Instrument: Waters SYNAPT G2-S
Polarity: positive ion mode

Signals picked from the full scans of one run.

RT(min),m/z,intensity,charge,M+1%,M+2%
2.06,136.035,1.5e2,-,-,-
2.09,244.867,4.9e2,-,-,-
2.09,239.889,2.7e2,-,-,-
2.09,138.972,2.7e2,-,-,-
2.09,170.986,2.6e2,-,-,-
2.09,169.990,1.9e2,-,-,-
2.13,114.969,4.2e2,-,-,-
2.13,277.865,3.1e2,-,-,-
2.13,189.936,3.1e2,-,-,-
2.13,253.856,2.2e2,-,-,-
2.13,257.897,2.2e2,-,-,-
2.13,276.871,1.6e2,-,-,-
2.16,246.862,1.9e3,-,-,-
2.16,120.964,3.0e2,-,-,-
2.16,177.958,3.0e2,-,-,-
2.16,208.956,2.9e2,-,-,-
2.16,111.023,2.8e2,-,-,-
2.16,277.876,2.7e2,-,-,-
2.16,200.200,2.7e2,-,-,-
2.16,220.905,2.6e2,-,-,-
2.16,183.924,1.9e2,-,-,-
2.16,256.852,1.9e2,-,-,-
2.20,181.987,4.6e2,-,-,-
2.20,274.899,3.2e2,-,-,-
2.20,161.971,2.7e2,-,-,-
2.20,185.894,2.6e2,-,-,-
2.20,278.897,2.5e2,-,-,-
2.20,201.923,2.3e2,-,-,-
2.20,256.892,2.2e2,-,-,-
2.20,186.926,2.0e2,-,-,-
2.20,281.850,1.9e2,-,-,-
2.20,232.943,1.8e2,-,-,-
2.20,175.918,1.5e2,-,-,-
2.23,302.077,4.9e2,-,-,-
2.23,334.871,4.4e2,-,-,-
2.23,271.262,3.4e2,-,-,-
2.23,189.000,3.1e2,-,-,-
2.23,255.886,2.3e2,-,-,-
2.23,227.938,2.2e2,-,-,-
2.23,430.241,2.0e2,-,-,-
2.23,234.955,1.6e2,-,-,-
2.27,293.845,4.6e2,-,-,-
2.27,125.972,2.6e2,-,-,-
2.27,212.016,2.4e2,-,-,-
2.27,187.919,2.0e2,-,-,-
2.27,285.873,1.9e2,-,-,-
2.27,153.959,1.7e2,-,-,-
2.30,242.885,4.6e2,-,-,-
2.30,98.985,4.5e2,-,-,-
2.30,214.893,3.3e2,-,-,-
2.30,259.856,3.1e2,-,-,-
2.30,194.937,2.4e2,-,-,-
2.30,311.857,2.4e2,-,-,-
2.30,174.954,2.0e2,-,-,-
2.30,135.969,1.8e2,-,-,-
2.30,281.896,1.8e2,-,-,-
2.30,363.791,1.7e2,-,-,-
2.33,194.954,3.3e2,-,-,-
2.33,190.945,2.7e2,-,-,-
2.33,235.169,2.5e2,-,-,-
2.33,277.880,2.3e2,-,-,-
2.33,230.867,2.2e2,-,-,-
2.33,299.907,1.8e2,-,-,-
2.37,211.929,3.8e2,-,-,-
2.37,293.110,2.5e2,-,-,-
2.37,160.917,2.4e2,-,-,-
2.37,258.859,2.2e2,-,-,-
2.37,117.935,2.1e2,-,-,-
2.37,161.969,2.0e2,-,-,-
2.37,186.958,1.9e2,-,-,-
2.37,408.791,1.5e2,-,-,-
2.41,290.888,2.6e2,-,-,-
2.41,222.112,2.1e2,-,-,-
2.45,172.942,3.6e2,-,-,-
2.45,295.837,2.8e2,-,-,-
2.45,380.222,2.6e2,-,-,-
2.45,248.860,2.5e2,-,-,-
2.45,271.893,2.5e2,-,-,-
2.45,223.907,1.7e2,-,-,-
2.48,429.238,4.8e2,-,-,-
2.48,260.892,3.4e2,-,-,-
2.48,272.879,2.8e2,-,-,-
2.48,199.939,2.1e2,-,-,-
2.48,259.857,1.8e2,-,-,-
2.48,141.935,1.7e2,-,-,-
2.52,319.865,2.6e2,-,-,-
2.52,232.942,2.3e2,-,-,-
2.52,252.943,2.1e2,-,-,-
2.52,214.919,2.1e2,-,-,-
2.52,294.863,1.8e2,-,-,-
2.52,277.903,1.8e2,-,-,-
2.52,176.981,1.8e2,-,-,-
2.52,196.002,1.4e2,-,-,-
2.55,184.969,7.6e2,-,-,-
2.55,296.845,2.7e2,-,-,-
2.55,198.983,2.3e2,-,-,-
2.55,273.868,2.1e2,-,-,-
2.55,226.922,2.1e2,-,-,-
2.55,141.971,1.9e2,-,-,-
2.55,141.070,1.7e2,-,-,-
